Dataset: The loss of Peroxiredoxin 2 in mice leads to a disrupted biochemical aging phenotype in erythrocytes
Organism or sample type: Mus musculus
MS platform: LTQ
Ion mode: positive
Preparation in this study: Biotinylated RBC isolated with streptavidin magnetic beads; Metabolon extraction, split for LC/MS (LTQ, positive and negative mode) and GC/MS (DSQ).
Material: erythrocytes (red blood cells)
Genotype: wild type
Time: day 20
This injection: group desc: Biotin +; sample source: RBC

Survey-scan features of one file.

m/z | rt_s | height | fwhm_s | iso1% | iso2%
766.1 | 316 | 3.1e4 | 3 | - | -
682.0 | 316 | 2.2e4 | 3 | - | -
773.6 | 316 | 2.1e4 | 4 | - | -
818.5 | 316 | 1.9e4 | 4 | - | -
629.3 | 316 | 1.2e4 | 7 | - | -
344.2 | 317 | 8.2e4 | 2 | - | -
422.4 | 317 | 8.2e4 | 4 | - | -
788.4 | 317 | 7.1e4 | 3 | 38 | -
751.4 | 317 | 7.1e4 | 10 | - | -
804.9 | 317 | 4.7e4 | 3 | - | -
757.2 | 317 | 4.4e4 | 2 | 69 | -
267.1 | 317 | 4.1e4 | 3 | - | -
868.2 | 317 | 3.9e4 | 2 | 80 | -
695.7 | 317 | 2.6e4 | 4 | - | -
191.2 | 317 | 2.6e4 | 23 | - | -
753.8 | 317 | 8.7e4 | 4 | 61 | -
856.0 | 317 | 8.3e4 | 3 | - | -
371.4 | 317 | 5.6e4 | 3 | - | -
745.5 | 317 | 3.4e4 | 2 | - | -
831.8 | 317 | 2.9e4 | 8 | - | -
449.2 | 317 | 2.9e4 | 2 | - | -
551.5 | 317 | 2.8e4 | 4 | - | -
493.2 | 317 | 2.4e4 | 6 | - | -
656.4 | 317 | 2.4e4 | 6 | - | -
582.4 | 317 | 2.2e4 | 5 | - | -
499.3 | 317 | 2.1e4 | 9 | - | -
707.6 | 317 | 1.9e4 | 4 | - | -
336.5 | 317 | 9.0e4 | 6 | - | -
752.4 | 317 | 7.3e4 | 2 | 34 | -
573.3 | 317 | 3.8e4 | 5 | - | -
754.3 | 317 | 3.5e4 | 7 | - | -
716.8 | 317 | 3.4e4 | 4 | - | -
617.6 | 317 | 3.1e4 | 4 | - | -
638.3 | 317 | 3.0e4 | 2 | - | -
334.2 | 317 | 3.0e4 | 5 | - | -
848.1 | 317 | 3.0e4 | 4 | - | -
878.0 | 317 | 2.9e4 | 5 | - | -
530.2 | 317 | 2.7e4 | 4 | - | -
249.2 | 317 | 2.5e4 | 10 | - | -
606.9 | 317 | 2.0e4 | 2 | - | -
510.4 | 317 | 1.6e4 | 3 | - | -
717.8 | 318 | 5.9e4 | 2 | - | -
690.6 | 318 | 4.5e4 | 2 | - | -
481.3 | 318 | 4.3e4 | 6 | - | -
688.4 | 318 | 4.1e4 | 2 | 71 | -
482.9 | 318 | 3.7e4 | 5 | - | -
694.5 | 318 | 3.6e4 | 3 | - | -
578.1 | 318 | 3.4e4 | 4 | - | -
711.5 | 318 | 3.3e4 | 7 | - | -
572.4 | 318 | 3.3e4 | 6 | - | -
294.2 | 318 | 3.0e4 | 11 | - | -
564.5 | 318 | 2.8e4 | 4 | - | -
712.5 | 318 | 2.8e4 | 5 | - | -
682.9 | 318 | 2.6e4 | 4 | - | -
695.0 | 318 | 2.5e4 | 4 | - | -
601.6 | 318 | 2.5e4 | 2 | - | -
870.2 | 318 | 2.0e4 | 3 | - | -
552.2 | 318 | 1.9e4 | 7 | - | -
613.6 | 318 | 1.8e4 | 4 | - | -
799.0 | 318 | 1.6e4 | 4 | - | -
856.6 | 318 | 6.4e4 | 4 | - | -
164.3 | 318 | 4.5e4 | 9 | - | -
826.5 | 318 | 3.2e4 | 3 | - | -
556.2 | 318 | 2.3e4 | 5 | - | -
619.2 | 318 | 2.3e4 | 5 | - | -
698.3 | 318 | 2.1e4 | 4 | - | -
118.2 | 318 | 1.6e4 | 4 | - | -
387.2 | 319 | 7.2e4 | 6 | - | -
722.6 | 319 | 6.9e4 | 2 | - | -
415.2 | 319 | 6.2e4 | 3 | - | -
251.2 | 319 | 5.7e4 | 3 | - | -
733.1 | 319 | 4.6e4 | 3 | - | -
730.0 | 319 | 4.3e4 | 3 | 60 | -
663.3 | 319 | 4.0e4 | 2 | - | -
850.9 | 319 | 4.0e4 | 3 | - | -
623.4 | 319 | 3.1e4 | 2 | - | -
699.2 | 319 | 3.1e4 | 3 | - | -
840.2 | 319 | 2.4e4 | 2 | - | -
589.2 | 319 | 2.0e4 | 2 | - | -
306.1 | 319 | 8.6e4 | 3 | - | -
256.3 | 319 | 8.1e4 | 2 | - | -
291.2 | 319 | 6.4e4 | 4 | - | -
830.8 | 319 | 6.4e4 | 6 | - | -
244.1 | 319 | 6.0e4 | 6 | - | -
701.6 | 319 | 4.9e4 | 6 | - | -
630.6 | 319 | 4.1e4 | 2 | - | -
825.2 | 319 | 3.9e4 | 4 | - | -
696.8 | 319 | 3.5e4 | 3 | - | -
721.7 | 319 | 3.3e4 | 5 | - | -
425.0 | 319 | 3.1e4 | 2 | - | -
618.1 | 319 | 3.0e4 | 4 | - | -
560.3 | 319 | 2.9e4 | 5 | - | -
807.9 | 319 | 2.9e4 | 4 | - | -
208.2 | 319 | 2.7e4 | 4 | - | -
658.5 | 319 | 1.8e4 | 2 | - | -
880.6 | 319 | 1.3e4 | 5 | - | -
829.4 | 319 | 7.4e4 | 4 | - | -
292.2 | 319 | 6.0e4 | 3 | - | -
358.2 | 319 | 5.1e4 | 4 | - | -
740.7 | 319 | 4.0e4 | 2 | - | -
574.3 | 319 | 3.3e4 | 4 | - | -
160.4 | 319 | 3.2e4 | 6 | - | -
838.0 | 319 | 3.0e4 | 5 | - | -
874.1 | 319 | 2.9e4 | 7 | 61 | -
365.9 | 319 | 2.6e4 | 3 | - | -
591.4 | 319 | 2.3e4 | 4 | - | -
521.2 | 319 | 1.9e4 | 3 | - | -
570.5 | 319 | 1.9e4 | 4 | - | -
670.6 | 319 | 1.8e4 | 6 | - | -
620.2 | 319 | 1.6e4 | 2 | - | -
867.9 | 319 | 1.4e4 | 3 | - | -
414.2 | 320 | 6.8e4 | 3 | - | -
378.2 | 320 | 6.6e4 | 5 | - | -
702.3 | 320 | 6.0e4 | 5 | - | -
168.1 | 320 | 5.1e4 | 8 | - | -
640.3 | 320 | 4.2e4 | 4 | 59 | -
730.5 | 320 | 3.7e4 | 2 | - | -
704.6 | 320 | 3.1e4 | 4 | - | -
775.5 | 320 | 2.2e4 | 4 | - | -
565.7 | 320 | 2.0e4 | 5 | - | -
673.1 | 320 | 1.9e4 | 3 | - | -
588.4 | 320 | 1.9e4 | 5 | - | -
545.3 | 320 | 1.7e4 | 3 | - | -
635.7 | 320 | 1.4e4 | 3 | - | -
519.3 | 320 | 3.1e4 | 7 | - | -
842.5 | 320 | 2.8e4 | 2 | - | -
636.8 | 320 | 2.4e4 | 2 | - | -
610.3 | 320 | 2.3e4 | 3 | - | -
219.2 | 320 | 1.7e4 | 3 | - | -
569.3 | 320 | 1.6e4 | 3 | - | -
286.2 | 321 | 6.1e4 | 5 | - | -
172.4 | 321 | 5.8e4 | 6 | - | -
510.0 | 321 | 4.3e4 | 3 | - | -
645.5 | 321 | 4.2e4 | 3 | - | -
795.7 | 321 | 3.3e4 | 6 | - | -
666.3 | 321 | 3.2e4 | 2 | 61 | -
832.8 | 321 | 2.9e4 | 9 | - | -
798.0 | 321 | 2.8e4 | 5 | - | -
665.3 | 321 | 2.6e4 | 2 | - | -
716.0 | 321 | 2.4e4 | 7 | - | -
134.3 | 321 | 2.4e4 | 3 | - | -
149.1 | 321 | 2.3e4 | 12 | - | -
100.2 | 321 | 2.3e4 | 11 | - | -
226.2 | 321 | 2.0e4 | 3 | - | -
131.2 | 321 | 1.8e4 | 11 | - | -
662.1 | 321 | 1.5e4 | 6 | - | -
793.4 | 321 | 6.7e4 | 4 | - | -
227.2 | 321 | 6.6e4 | 3 | - | -
506.2 | 321 | 6.0e4 | 2 | 42 | -
388.2 | 321 | 5.0e4 | 9 | - | -
171.2 | 321 | 4.2e4 | 23 | - | -
786.5 | 321 | 3.9e4 | 7 | - | -
798.7 | 321 | 3.4e4 | 5 | 55 | -
818.0 | 321 | 3.1e4 | 4 | - | -
467.2 | 321 | 2.9e4 | 2 | - | -
715.4 | 321 | 2.8e4 | 3 | - | -
781.2 | 321 | 2.6e4 | 4 | - | -
687.3 | 321 | 2.0e4 | 4 | - | -
266.3 | 321 | 1.9e4 | 5 | - | -
914.4 | 321 | 1.7e4 | 4 | - | -
756.4 | 321 | 7.0e4 | 4 | 60 | -
259.2 | 321 | 4.4e4 | 6 | - | -
293.2 | 321 | 4.0e4 | 8 | - | -
238.3 | 321 | 3.4e4 | 3 | - | -
495.2 | 321 | 3.3e4 | 5 | - | -
517.8 | 321 | 2.2e4 | 3 | - | -
717.1 | 321 | 2.2e4 | 4 | - | -
611.2 | 321 | 2.2e4 | 4 | - | -
188.1 | 321 | 1.9e4 | 9 | - | -
379.3 | 322 | 9.2e4 | 3 | - | -
438.0 | 322 | 9.1e4 | 3 | - | -
786.0 | 322 | 6.8e4 | 2 | - | -
462.2 | 322 | 5.8e4 | 4 | - | -
640.0 | 322 | 4.6e4 | 4 | - | -
787.5 | 322 | 3.7e4 | 5 | - | -
366.2 | 322 | 2.9e4 | 3 | - | -
179.1 | 322 | 2.7e4 | 11 | - | -
183.2 | 322 | 2.7e4 | 20 | - | -
577.3 | 322 | 2.5e4 | 9 | - | -
877.1 | 322 | 2.2e4 | 2 | - | -
693.4 | 322 | 2.1e4 | 7 | - | -
743.4 | 322 | 2.1e4 | 4 | - | -
299.2 | 322 | 4.7e4 | 10 | - | -
783.2 | 322 | 3.6e4 | 2 | - | -
714.3 | 322 | 3.4e4 | 3 | - | -
801.8 | 322 | 3.4e4 | 11 | - | -
772.0 | 322 | 2.9e4 | 3 | - | -
240.2 | 322 | 2.8e4 | 14 | - | -
170.1 | 322 | 2.4e4 | 6 | - | -
682.1 | 322 | 1.9e4 | 5 | - | -
638.7 | 322 | 1.8e4 | 5 | - | -
593.3 | 322 | 1.5e4 | 2 | - | -
458.2 | 323 | 9.2e4 | 2 | - | -
271.2 | 323 | 8.4e4 | 3 | - | -
385.3 | 323 | 7.3e4 | 7 | - | -
309.3 | 323 | 7.2e4 | 2 | - | -
500.1 | 323 | 5.5e4 | 2 | - | -
785.5 | 323 | 4.3e4 | 5 | - | -
342.4 | 323 | 4.2e4 | 9 | - | -
664.4 | 323 | 3.8e4 | 2 | - | -
